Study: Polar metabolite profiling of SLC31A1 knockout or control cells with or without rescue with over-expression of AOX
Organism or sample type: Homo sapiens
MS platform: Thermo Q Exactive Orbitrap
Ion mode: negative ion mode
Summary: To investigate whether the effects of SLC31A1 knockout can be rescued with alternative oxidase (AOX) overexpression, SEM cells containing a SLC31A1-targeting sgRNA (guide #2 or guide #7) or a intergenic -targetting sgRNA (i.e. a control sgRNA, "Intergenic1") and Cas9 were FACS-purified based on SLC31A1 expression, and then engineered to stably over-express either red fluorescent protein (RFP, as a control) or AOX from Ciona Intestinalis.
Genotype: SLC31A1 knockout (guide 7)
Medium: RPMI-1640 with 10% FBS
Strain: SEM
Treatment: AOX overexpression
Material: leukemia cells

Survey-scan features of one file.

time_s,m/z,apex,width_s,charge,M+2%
703,304.983,9.2e4,8,-,-
705,121.041,1.0e5,26,-,-
705,169.008,8.8e4,17,-,-
705,539.986,8.2e4,12,-,-
706,365.038,2.9e5,16,1,-
706,313.005,6.1e5,46,-,-
706,351.039,5.3e5,12,1,-
706,151.994,4.8e5,8,-,-
706,513.092,4.7e5,14,-,-
706,439.055,4.0e5,9,-,-
706,318.048,2.9e5,34,-,-
706,123.009,2.6e5,54,-,-
706,347.027,2.5e5,12,1,-
706,449.077,2.3e5,21,-,-
706,233.031,2.2e5,23,-,-
706,237.026,2.0e5,12,-,-
706,229.960,1.6e5,44,-,-
706,300.037,1.4e5,3,-,-
706,350.043,1.3e5,9,-,-
706,165.067,1.1e5,20,-,-
706,215.021,1.1e5,12,-,-
706,504.932,9.9e4,12,1,-
706,154.009,9.9e4,8,-,-
706,493.088,8.5e4,9,-,-
706,438.059,8.3e4,11,-,-
708,482.963,2.1e5,17,1,-
708,362.053,1.8e5,11,-,-
708,96.004,1.7e5,20,-,-
708,214.986,1.3e5,18,-,-
708,261.026,1.3e5,26,-,-
708,185.113,1.2e5,21,-,-
709,443.023,3.9e5,15,1,-
709,362.086,5.6e5,16,-,-
709,290.969,1.8e5,11,-,-
709,78.959,1.4e5,21,-,-
709,150.002,1.2e5,8,-,-
709,463.988,1.1e5,14,1,-
709,124.004,1.1e5,9,-,-
709,379.071,9.6e4,4,-,-
709,450.081,9.1e4,3,-,-
709,226.036,7.8e4,5,-,-
709,87.045,7.7e4,9,-,-
711,87.009,6.7e5,6,-,-
711,75.009,5.9e5,238,-,-
711,244.047,4.5e5,13,1,-
711,112.988,4.1e5,20,-,-
711,351.059,2.4e5,20,-,-
711,197.967,1.3e5,9,-,-
711,309.966,1.1e5,12,-,-
711,152.036,1.1e5,9,-,-
711,424.083,7.7e4,9,-,-
712,197.977,1.4e6,11,-,-
712,110.991,8.4e5,17,-,-
712,197.913,5.0e5,14,-,-
712,212.990,3.6e5,9,-,-
712,197.972,3.4e5,12,-,-
712,153.946,3.3e5,12,-,-
712,257.982,2.8e5,5,-,-
712,164.018,1.7e5,17,-,-
712,471.102,1.5e5,34,-,-
712,294.995,1.4e5,14,-,-
712,185.083,9.9e4,21,-,-
712,310.990,8.9e4,8,-,-
712,273.008,8.7e4,5,-,-
712,251.963,8.7e4,18,-,-
712,423.025,8.0e4,5,-,-
712,302.985,7.8e4,6,-,-
712,242.177,7.4e4,5,-,-
714,135.987,1.2e6,14,-,-
714,198.987,1.1e6,15,-,-
714,207.015,1.1e6,14,-,-
714,125.007,8.9e5,15,-,-
714,226.019,5.4e5,58,-,-
714,139.994,3.9e5,11,-,-
714,167.989,1.6e5,12,-,-
714,119.035,1.5e5,151,-,-
714,171.103,1.4e5,72,-,-
714,201.041,1.4e5,40,-,-
714,317.052,1.3e5,5,-,-
714,157.088,1.2e5,9,-,-
714,126.986,1.1e5,17,-,-
714,94.996,1.1e5,8,-,-
714,172.026,1.1e5,11,-,-
714,419.086,1.0e5,13,-,-
714,397.064,9.9e4,5,-,-
714,140.036,9.8e4,8,-,-
714,281.250,8.3e4,5,-,-
715,151.994,1.0e6,14,-,-
715,107.992,4.0e5,18,-,-
715,98.490,2.9e5,12,-,-
715,185.010,1.7e5,28,-,-
715,390.983,1.6e5,28,-,-
715,517.085,1.0e5,5,-,-
715,229.036,1.0e5,19,-,-
715,507.101,9.9e4,48,-,-
715,293.177,8.8e4,16,-,-
715,243.015,8.7e4,6,-,-
717,197.979,1.3e6,17,-,-
717,124.995,4.5e5,18,-,-
717,219.969,2.4e5,24,-,-
